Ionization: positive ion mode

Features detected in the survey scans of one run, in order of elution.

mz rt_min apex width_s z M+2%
377.228 4.75 4.2e3 4 - -
418.262 4.75 8.1e3 3 1 -
158.028 4.76 2.6e4 262 - -
236.999 4.76 5.9e3 22 - -
165.046 4.77 6.3e3 199 - -
359.291 4.78 4.1e3 2 - -
218.151 4.82 5.6e3 56 - -
239.969 4.83 7.6e3 6 - -
353.156 4.83 6.8e3 2 - -
126.994 4.83 4.3e3 4 - -
418.262 4.85 9.1e3 3 1 -
272.936 4.85 7.7e3 3 - -
309.128 4.86 1.7e4 3 1 -
412.424 4.86 4.5e3 4 1 -
309.132 4.86 1.7e4 3 1 -
475.243 4.87 4.4e3 3 - -
365.277 4.87 4.3e3 3 - -
255.157 4.87 3.8e3 2 - -
296.178 4.88 5.0e3 3 2 -
130.967 4.90 2.7e4 116 - -
299.183 4.90 3.3e4 2 1 -
488.268 4.91 4.8e3 2 - -
472.299 4.91 4.7e3 3 - -
407.242 4.92 6.9e3 5 1 -
158.961 4.92 1.0e4 164 - -
408.394 4.93 8.5e3 2 1 -
208.943 4.94 6.4e3 161 - -
272.933 4.94 8.2e3 5 - -
358.227 4.97 9.6e3 2 1 -
288.291 4.98 7.7e3 3 - -
245.077 4.98 6.0e3 2 - -
385.305 4.98 5.4e3 2 1 -
440.277 5.00 3.9e3 2 - -
88.953 5.01 2.1e4 2 - -
188.919 5.01 1.0e4 1 - -
316.054 5.01 9.7e3 1 - -
231.907 5.01 8.3e3 35 - -
280.098 5.01 6.9e3 2 - -
273.955 5.01 6.3e3 17 - -
399.207 5.01 5.8e3 1 - -
